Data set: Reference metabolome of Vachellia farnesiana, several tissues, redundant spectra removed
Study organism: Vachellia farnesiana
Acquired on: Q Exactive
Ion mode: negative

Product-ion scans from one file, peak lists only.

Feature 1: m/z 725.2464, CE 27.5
peak 59.0125 100
peak 106.0651 15
peak 122.0601 14
peak 134.0601 64
peak 152.0707 12
peak 370.1548 14
peak 382.1154 12
peak 383.1259 11
peak 398.1504 38
peak 410.1508 22
peak 545.2189 33
peak 577.2460 21
peak 605.2406 68
peak 606.2457 9
peak 637.2666 31
peak 649.2298 69
peak 650.2349 10
peak 681.2571 20

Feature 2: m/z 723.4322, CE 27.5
peak 59.0125 5
peak 83.0489 5
peak 209.1176 100
peak 210.1211 5
peak 227.1283 10
peak 253.0926 8
peak 277.2170 71
peak 278.2205 6

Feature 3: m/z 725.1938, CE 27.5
peak 85.0282 11
peak 87.0076 4
peak 93.0333 16
peak 96.9589 28
peak 133.0288 5
peak 151.0391 10
peak 173.0447 8
peak 191.0554 100
peak 192.0591 5
peak 305.1059 11
peak 337.0934 8

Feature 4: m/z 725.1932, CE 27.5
peak 85.0282 5
peak 96.9589 33
peak 129.0182 4
peak 207.0504 100
peak 303.0906 18
peak 353.0872 12

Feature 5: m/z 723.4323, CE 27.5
peak 83.0490 4
peak 209.1177 100
peak 210.1210 6
peak 227.1284 10
peak 253.0926 7
peak 277.2171 47
peak 278.2207 5

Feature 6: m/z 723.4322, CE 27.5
peak 59.0125 7
peak 83.0489 4
peak 209.1176 100
peak 210.1209 6
peak 227.1283 13
peak 253.0926 8
peak 277.2170 52
peak 278.2205 5

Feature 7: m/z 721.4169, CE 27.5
peak 59.0125 100
peak 61.9870 11
peak 71.0125 13
peak 73.0282 4
peak 85.0282 5
peak 101.0231 5
peak 191.0552 10
peak 209.1180 4
peak 453.2863 5
peak 495.2971 4

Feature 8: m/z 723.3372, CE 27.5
peak 59.0125 100
peak 61.9870 21
peak 71.0125 26
peak 89.0232 5
peak 96.9587 6
peak 101.0228 5
peak 109.0649 5
peak 171.1017 26
peak 197.1178 29
peak 201.1129 9
peak 207.1023 11
peak 209.1178 33
peak 211.1333 5
peak 225.1134 8
peak 233.1158 7
peak 253.0929 6
peak 289.1824 10
peak 391.2098 6

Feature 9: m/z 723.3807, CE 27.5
peak 59.0125 11
peak 71.0126 7
peak 83.0489 4
peak 89.0231 5
peak 96.9589 7
peak 101.0231 5
peak 171.1012 6
peak 191.0553 8
peak 201.1125 23
peak 209.1177 100
peak 210.1213 6
peak 227.1287 14
peak 253.0925 8
peak 445.2081 5

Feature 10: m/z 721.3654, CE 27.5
peak 59.0125 15
peak 71.0124 8
peak 83.0490 6
peak 99.0076 20
peak 101.0233 6
peak 125.0960 9
peak 155.1068 6
peak 163.1121 16
peak 171.1018 9
peak 181.1226 19
peak 199.1332 14
peak 207.1020 28
peak 209.1177 48
peak 225.1128 43
peak 243.1235 21
peak 479.2132 8
peak 689.3389 100
peak 690.3430 17

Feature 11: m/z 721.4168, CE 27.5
peak 59.0125 100
peak 71.0125 15
peak 73.0282 4
peak 85.0281 4
peak 101.0231 6
peak 191.0553 7
peak 209.1179 6
peak 521.3483 6
peak 563.3585 13
peak 595.3483 22
peak 596.3519 4

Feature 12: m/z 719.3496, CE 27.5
peak 59.0125 21
peak 71.0125 13
peak 83.0489 8
peak 89.0230 5
peak 96.9588 12
peak 101.0233 9
peak 113.0234 7
peak 163.1119 6
peak 169.1226 40
peak 191.0557 9
peak 197.1176 76
peak 209.1176 100
peak 210.1212 7
peak 227.1280 10
peak 253.0931 6
peak 687.3231 73
peak 688.3272 12
peak 719.3488 63

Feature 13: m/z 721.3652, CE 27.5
peak 59.0125 100
peak 71.0126 32
peak 73.0281 4
peak 85.0283 7
peak 87.0075 5
peak 89.0231 17
peak 101.0232 17
peak 113.0236 8
peak 119.0341 6
peak 125.0234 7
peak 209.1175 22
peak 235.0817 6
peak 263.2013 39
peak 293.2117 8
peak 397.1352 54
peak 398.1392 4
peak 415.1452 20

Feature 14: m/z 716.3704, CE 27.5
peak 61.9870 100

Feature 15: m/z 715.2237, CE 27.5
peak 59.0125 13
peak 63.0227 7
peak 65.0019 7
peak 83.0126 8
peak 96.9589 7
peak 107.0127 18
peak 125.0234 9
peak 151.0028 60
peak 152.0105 9
peak 169.0133 14
peak 178.9978 100
peak 191.0557 5
peak 300.0272 9
peak 311.1273 5
peak 493.1513 7
peak 511.1610 36
peak 512.1642 6
peak 715.2217 29

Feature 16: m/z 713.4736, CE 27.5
peak 135.0440 1
peak 179.0342 1
peak 191.0559 1
peak 677.4958 3
peak 678.5034 1
peak 713.4731 100

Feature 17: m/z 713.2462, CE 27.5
peak 59.0125 20
peak 122.0601 21
peak 134.0603 11
peak 160.0632 8
peak 213.1027 44
peak 226.1102 4
peak 239.1183 9
peak 241.1343 27
peak 267.1497 8
peak 279.1138 12
peak 285.1245 100
peak 286.1275 9
peak 339.1346 14
peak 565.2455 20
peak 566.2501 5
peak 581.2772 5
peak 625.2665 65
peak 626.2697 15

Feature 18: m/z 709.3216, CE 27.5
peak 59.0125 33
peak 71.0125 12
peak 73.0283 5
peak 85.0283 8
peak 89.0233 5
peak 93.0335 6
peak 96.9590 8
peak 101.0234 6
peak 113.0231 6
peak 171.1019 49
peak 173.0450 8
peak 191.0554 27
peak 209.1177 100
peak 210.1213 7
peak 227.1283 20
peak 253.0928 6
peak 311.2229 10
peak 445.2073 5

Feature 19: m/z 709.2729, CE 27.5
peak 85.0283 11
peak 106.0651 9
peak 122.0601 32
peak 134.0601 29
peak 136.0758 62
peak 164.0708 91
peak 191.0820 14
peak 206.0815 16
peak 233.0928 55
peak 251.1032 100
peak 295.1092 9
peak 337.1496 9
peak 381.1454 44
peak 425.1353 55
peak 457.1617 34
peak 677.2461 13
peak 691.2617 11
peak 709.2728 32

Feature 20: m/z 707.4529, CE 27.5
peak 59.0125 100

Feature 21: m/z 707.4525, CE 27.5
peak 59.0125 100

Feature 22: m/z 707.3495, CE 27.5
peak 59.0125 41
peak 71.0125 27
peak 96.9589 83
peak 99.0075 35
peak 101.0232 18
peak 125.0959 16
peak 163.1117 22
peak 171.1020 15
peak 181.1228 31
peak 191.0554 22
peak 199.1333 19
peak 201.1127 47
peak 207.1020 47
peak 209.1176 54
peak 225.1129 90
peak 243.1237 39
peak 663.3238 61
peak 689.3386 100

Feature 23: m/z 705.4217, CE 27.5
peak 59.0125 38
peak 71.0125 5
peak 78.9577 5
peak 138.0675 5
peak 152.0832 4
peak 152.9949 6
peak 153.0912 21
peak 205.1227 11
peak 223.1334 5
peak 277.2171 100
peak 278.2204 6

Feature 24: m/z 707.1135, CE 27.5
peak 96.9589 100

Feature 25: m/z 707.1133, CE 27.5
peak 96.9588 100

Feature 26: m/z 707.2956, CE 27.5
peak 96.9589 100
peak 305.1064 19

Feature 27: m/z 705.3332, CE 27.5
peak 59.0125 33
peak 71.0125 19
peak 96.9588 63
peak 99.0075 19
peak 101.0232 14
peak 197.1176 41
peak 201.1126 20
peak 207.1019 23
peak 209.1176 37
peak 225.1125 40
peak 243.1235 21
peak 270.0165 14
peak 271.0244 33
peak 299.0193 100
peak 300.0263 36
peak 608.1382 57
peak 687.3231 40
peak 705.3311 90

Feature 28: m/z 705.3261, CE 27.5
peak 59.0125 34
peak 61.9870 100
peak 71.0126 53
peak 169.1226 14
peak 171.1016 41
peak 191.0550 14
peak 197.1174 34
peak 201.1129 16
peak 207.1023 21
peak 209.1177 100
peak 211.1335 13
peak 223.1333 72
peak 225.1126 31
peak 227.1279 33
peak 235.0825 15
peak 253.0923 15
peak 459.2228 20
peak 705.3228 34

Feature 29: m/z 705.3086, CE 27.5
peak 59.0125 35
peak 87.0440 23
peak 96.9588 20
peak 121.0283 19
peak 137.0962 22
peak 155.1068 83
peak 165.0547 30
peak 197.1178 30
peak 199.0969 58
peak 209.1177 41
peak 243.0299 19
peak 271.0245 38
peak 283.1183 35
peak 299.0196 100
peak 300.0261 36
peak 361.1655 76
peak 608.1376 52
peak 705.3141 89

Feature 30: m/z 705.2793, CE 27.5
peak 96.9589 100
peak 305.1062 57

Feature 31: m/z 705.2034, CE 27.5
peak 63.0227 10
peak 65.0020 9
peak 83.0125 13
peak 96.9588 15
peak 107.0127 23
peak 124.0154 9
peak 125.0235 20
peak 151.0027 85
peak 152.0107 27
peak 169.0134 13
peak 178.9978 89
peak 215.0707 33
peak 299.0194 8
peak 300.0271 14
peak 333.0765 7
peak 379.0814 15
peak 397.0926 36
peak 705.2031 100

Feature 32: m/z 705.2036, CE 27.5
peak 63.0226 11
peak 65.0020 13
peak 83.0127 11
peak 107.0127 25
peak 124.0157 9
peak 125.0233 20
peak 151.0027 100
peak 152.0108 28
peak 153.0184 8
peak 169.0137 17
peak 178.9978 99
peak 215.0708 29
peak 300.0273 10
peak 333.0771 15
peak 361.0718 21
peak 379.0822 25
peak 397.0924 33
peak 705.2032 100

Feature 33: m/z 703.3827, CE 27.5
peak 59.0125 34
peak 78.9579 43
peak 171.1022 36
peak 209.1178 74
peak 210.1218 34
peak 241.1451 36
peak 255.2322 100
peak 256.2368 40
peak 277.2168 28
peak 321.0843 21
peak 604.6758 22

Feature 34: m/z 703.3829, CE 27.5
peak 59.0124 16
peak 61.9870 20
peak 71.0126 16
peak 78.9578 48
peak 109.0647 18
peak 139.9133 13
peak 171.1014 28
peak 207.1015 19
peak 209.1176 69
peak 210.1212 35
peak 241.1443 54
peak 255.2317 100
peak 256.2366 49
peak 259.7195 15
peak 277.2178 47
peak 329.0167 21
peak 524.0836 16

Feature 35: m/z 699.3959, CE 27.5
peak 59.0125 6
peak 71.0125 4
peak 125.0961 15
peak 171.1018 100
peak 187.0968 10
peak 197.1177 21
peak 235.0812 5
peak 253.0927 12
peak 291.1965 13
peak 309.2069 34
peak 699.3958 14

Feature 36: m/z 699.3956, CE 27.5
peak 171.1018 100
peak 197.1176 17
peak 235.0821 4
peak 253.0927 11
peak 291.1965 15
peak 309.2070 29

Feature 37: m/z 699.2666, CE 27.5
peak 59.0125 7
peak 96.9589 5
peak 122.0600 7
peak 136.0757 12
peak 214.1230 12
peak 229.0978 4
peak 230.1184 4
peak 241.0976 8
peak 242.1055 16
peak 257.1292 89
peak 258.1326 5
peak 301.1190 100
peak 302.1223 7
peak 397.1399 5

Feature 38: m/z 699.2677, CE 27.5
peak 59.0125 82
peak 96.9589 61
peak 122.0602 25
peak 134.0602 56
peak 160.0758 24
peak 171.1019 15
peak 209.1180 13
peak 239.1187 44
peak 265.1345 84
peak 279.1137 13
peak 372.1721 16
peak 398.1524 12
peak 428.1973 45
peak 488.2195 73
peak 519.2399 46
peak 532.2089 54
peak 579.2610 100
peak 580.2633 18

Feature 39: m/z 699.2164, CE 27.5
peak 87.0075 29
peak 96.9589 28
peak 109.0283 28
peak 115.0024 37
peak 135.0442 42
peak 149.0598 100
peak 161.0235 54
peak 175.0240 51
peak 175.0393 44
peak 187.0390 33
peak 189.0548 61
peak 215.0343 83
peak 231.0662 37
peak 237.0403 42
peak 275.0561 69
peak 293.0670 37
peak 337.0559 27
peak 581.1877 39

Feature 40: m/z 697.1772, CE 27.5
peak 59.0125 100
peak 171.1018 4

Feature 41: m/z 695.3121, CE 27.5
peak 59.0125 100
peak 78.9578 11
peak 695.3083 42

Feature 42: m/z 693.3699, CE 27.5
peak 59.0125 17
peak 71.0125 13
peak 89.0231 10
peak 101.0232 8
peak 113.0233 4
peak 195.1383 14
peak 277.2170 12
peak 295.2276 100
peak 296.2310 8
peak 397.1347 19
peak 415.1454 20

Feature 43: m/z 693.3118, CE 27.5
peak 59.0125 8
peak 96.9588 5
peak 135.0442 100
peak 179.0342 92
peak 341.0872 8
peak 693.3110 18

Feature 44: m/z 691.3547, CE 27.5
peak 59.0125 17
peak 71.0125 14
peak 89.0231 11
peak 101.0232 10
peak 113.0233 5
peak 195.1384 7
peak 223.1334 6
peak 275.2015 4
peak 293.2121 100
peak 294.2155 10
peak 397.1348 22
peak 415.1455 25

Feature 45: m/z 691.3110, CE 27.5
peak 59.0125 18
peak 61.9871 7
peak 71.0126 12
peak 152.9939 4
peak 171.1019 7
peak 173.0443 6
peak 191.0555 6
peak 201.1118 5
peak 207.1024 5
peak 209.1176 100
peak 210.1212 12
peak 225.1127 6
peak 227.1283 15
peak 253.0936 6
peak 293.2133 6
peak 445.2022 4
peak 567.2850 4
peak 691.3091 6

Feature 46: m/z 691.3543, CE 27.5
peak 59.0125 22
peak 71.0126 12
peak 83.0488 5
peak 89.0231 5
peak 101.0232 6
peak 151.1120 16
peak 169.1225 86
peak 173.0442 5
peak 191.0547 9
peak 209.1177 46
peak 213.1127 11
peak 227.1285 5
peak 253.0922 6
peak 293.2116 6
peak 449.2022 8
peak 659.3283 100
peak 660.3318 15
peak 691.3508 8

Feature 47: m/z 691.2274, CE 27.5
peak 96.9589 100
peak 305.1064 76
peak 306.1100 6

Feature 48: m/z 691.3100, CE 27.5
peak 59.0125 20
peak 61.9869 7
peak 71.0125 14
peak 73.0285 5
peak 78.9577 7
peak 101.0232 5
peak 171.1018 11
peak 191.0553 7
peak 201.1117 4
peak 207.1011 5
peak 209.1178 100
peak 210.1212 11
peak 227.1284 11
peak 253.0929 6
peak 293.2127 6

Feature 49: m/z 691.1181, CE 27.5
peak 96.9589 100

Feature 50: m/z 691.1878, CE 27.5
peak 85.0282 7
peak 93.0334 12
peak 96.9589 39
peak 173.0447 13
peak 179.0337 5
peak 191.0554 100
peak 303.0907 5
peak 305.1063 18
peak 337.0928 11
peak 353.0873 22

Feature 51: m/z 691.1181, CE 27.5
peak 96.9589 100

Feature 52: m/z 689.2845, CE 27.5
peak 96.9588 100
peak 303.0905 80
peak 304.0939 4

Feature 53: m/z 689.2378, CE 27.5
peak 96.9588 100
peak 289.1114 61

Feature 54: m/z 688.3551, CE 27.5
peak 59.0125 88
peak 71.0126 57
peak 73.0282 52
peak 83.0127 17
peak 85.0282 11
peak 89.0231 12
peak 96.9589 13
peak 101.0232 49
peak 113.0233 12
peak 171.1018 25
peak 191.0554 12
peak 197.1174 12
peak 207.1024 15
peak 209.1179 59
peak 225.1125 22
peak 227.1287 14
peak 644.3646 100
peak 645.3677 18

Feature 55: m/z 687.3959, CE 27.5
peak 59.0125 14
peak 71.0125 6
peak 73.0282 18
peak 96.9588 5
peak 120.9953 9
peak 149.0601 6
peak 150.0676 68
peak 163.0755 11
peak 164.0834 14
peak 179.1069 54
peak 191.0560 6
peak 209.1182 6
peak 303.1347 5
peak 436.2819 11
peak 450.2991 9
peak 451.3062 43
peak 525.3419 7
peak 687.3987 100

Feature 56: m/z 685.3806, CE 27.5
peak 59.0125 13
peak 61.9870 6
peak 71.0126 5
peak 73.0282 19
peak 96.9589 9
peak 134.0604 4
peak 150.0677 48
peak 163.0755 9
peak 164.0835 9
peak 179.1070 34
peak 191.0555 6
peak 350.2087 5
peak 373.2593 8
peak 416.2542 6
peak 431.2801 19
peak 523.3274 9
peak 641.2617 5
peak 685.3821 100

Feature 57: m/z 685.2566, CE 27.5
peak 59.0125 9
peak 71.0125 11
peak 73.0282 5
peak 89.0230 5
peak 96.9587 6
peak 101.0233 6
peak 137.0963 16
peak 155.1068 100
peak 199.0970 68
peak 209.1177 5
peak 241.1082 15
peak 301.1286 6
peak 361.1503 18
peak 403.1606 24
peak 433.1723 5
peak 463.1811 13
peak 523.2028 23
peak 685.2551 57

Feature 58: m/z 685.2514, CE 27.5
peak 59.0125 10
peak 96.9588 4
peak 122.0601 6
peak 132.0445 10
peak 134.0601 7
peak 136.0758 12
peak 176.0344 11
peak 214.1231 12
peak 229.0978 5
peak 230.1184 5
peak 241.0977 9
peak 242.1055 18
peak 257.1292 87
peak 258.1326 7
peak 301.1191 100
peak 302.1224 9
peak 323.1036 6
peak 383.1247 31

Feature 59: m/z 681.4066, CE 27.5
peak 59.0125 39
peak 71.0125 35
peak 85.0281 8
peak 87.0075 9
peak 89.0231 33
peak 97.0284 6
peak 101.0232 32
peak 113.0233 14
peak 119.0337 10
peak 125.0233 14
peak 161.0447 7
peak 179.0552 6
peak 235.0820 14
peak 283.2642 100
peak 284.2675 7
peak 397.1348 90
peak 398.1386 6
peak 415.1455 36

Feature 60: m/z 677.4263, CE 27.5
peak 59.0125 100

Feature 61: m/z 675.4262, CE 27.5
peak 59.0125 100

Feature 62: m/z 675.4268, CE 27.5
peak 59.0125 100

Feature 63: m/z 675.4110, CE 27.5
peak 57.0333 3
peak 59.0125 36
peak 71.0125 24
peak 73.0282 36
peak 83.0126 8
peak 85.0283 2
peak 89.0233 3
peak 101.0232 18
peak 113.0234 4
peak 471.3477 51
peak 472.3517 8
peak 675.4112 100

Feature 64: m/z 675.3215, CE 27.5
peak 59.0125 42
peak 71.0126 14
peak 96.9589 20
peak 101.0232 9
peak 109.0646 17
peak 163.1121 11
peak 171.1018 100
peak 191.0552 12
peak 197.1175 38
peak 207.1019 50
peak 209.1177 49
peak 210.1214 9
peak 225.1129 21
peak 227.1290 12
peak 253.0925 16
peak 461.2013 8
peak 597.2932 7
peak 615.3036 19

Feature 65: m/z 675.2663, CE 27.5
peak 59.0125 38
peak 71.0126 19
peak 96.9589 75
peak 122.0601 43
peak 150.0550 32
peak 152.0707 50
peak 191.0553 21
peak 209.1177 90
peak 210.1212 25
peak 227.1296 19
peak 229.1451 47
peak 283.1086 26
peak 301.1187 22
peak 319.1301 30
peak 557.2443 19
peak 599.2510 43
peak 643.2407 57
peak 675.2650 100

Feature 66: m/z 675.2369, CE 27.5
peak 59.0125 42
peak 61.9870 9
peak 71.0125 15
peak 79.9560 10
peak 80.9639 53
peak 94.9796 20
peak 101.0236 9
peak 122.9751 9
peak 164.9854 18
peak 178.9324 20
peak 225.0071 20
peak 277.2172 21
peak 397.0117 19
peak 397.1338 13
peak 415.0215 15
peak 577.2680 100
peak 578.2713 15
peak 615.2151 17

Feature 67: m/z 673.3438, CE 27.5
peak 59.0125 57
peak 71.0125 52
peak 73.0282 9
peak 83.0125 9
peak 85.0283 10
peak 87.0075 11
peak 89.0232 37
peak 101.0232 47
peak 113.0233 23
peak 119.0339 13
peak 125.0232 14
peak 161.0445 14
peak 209.1175 30
peak 235.0820 17
peak 253.0927 15
peak 275.2014 100
peak 397.1350 98
peak 415.1460 47

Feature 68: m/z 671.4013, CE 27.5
peak 59.0125 7
peak 109.0647 5
peak 150.0677 62
peak 163.0756 8
peak 163.1120 5
peak 164.0834 16
peak 179.1070 31
peak 207.1019 14
peak 209.1177 30
peak 225.1129 11
peak 227.1287 5
peak 253.0924 4
peak 329.2330 24
peak 491.3378 6
peak 508.3405 7
peak 509.3478 37
peak 510.3536 4
peak 671.4023 100

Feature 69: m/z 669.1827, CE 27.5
peak 71.0125 15
peak 93.0334 37
peak 101.0231 7
peak 115.0027 7
peak 133.0285 10
peak 137.0234 65
peak 147.0442 10
peak 241.0503 13
peak 256.0738 10
peak 268.0738 6
peak 269.0817 11
peak 271.0977 6
peak 281.0665 35
peak 283.0975 8
peak 284.1051 21
peak 299.1282 6
peak 553.1724 7
peak 669.1821 100

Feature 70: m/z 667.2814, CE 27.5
peak 59.0125 58
peak 61.9870 9
peak 71.0126 40
peak 85.0282 10
peak 87.0074 13
peak 89.0231 26
peak 96.9590 11
peak 101.0231 26
peak 113.0233 15
peak 125.0236 11
peak 153.0178 11
peak 179.0552 8
peak 191.0553 12
peak 209.1177 96
peak 235.0800 11
peak 397.1351 100
peak 398.1377 10
peak 415.1455 33

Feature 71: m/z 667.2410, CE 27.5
peak 59.0125 52
peak 106.0649 18
peak 122.0600 10
peak 134.0601 80
peak 152.0707 11
peak 225.1136 8
peak 239.1181 10
peak 265.1345 19
peak 356.1401 9
peak 357.1482 12
peak 372.1717 48
peak 384.1718 16
peak 504.2175 8
peak 519.2399 46
peak 579.2606 52
peak 580.2664 9
peak 623.2506 100
peak 624.2510 17

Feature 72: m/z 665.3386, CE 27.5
peak 59.0125 11
peak 71.0125 8
peak 89.0230 5
peak 96.9589 56
peak 97.0647 12
peak 101.0232 5
peak 123.0804 8
peak 125.0961 89
peak 187.0967 65
peak 191.0558 5
peak 209.1176 46
peak 227.1287 4
peak 253.0935 4
peak 405.1758 5
peak 423.1873 12
peak 615.3007 4
peak 633.3123 100
peak 634.3170 16

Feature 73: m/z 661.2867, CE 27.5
peak 85.0281 10
peak 93.0334 21
peak 133.0285 32
peak 134.0363 14
peak 135.0441 97
peak 137.0234 9
peak 161.0235 15
peak 173.0446 44
peak 177.0184 12
peak 178.0262 12
peak 179.0341 34
peak 191.0553 100
peak 309.2070 15
peak 352.0795 8
peak 443.2433 31
peak 469.2228 22
peak 487.2330 18
peak 661.2854 30

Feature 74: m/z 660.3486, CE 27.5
peak 59.0125 100
peak 78.9578 8
peak 141.0159 76
peak 152.9946 5
peak 279.2317 5
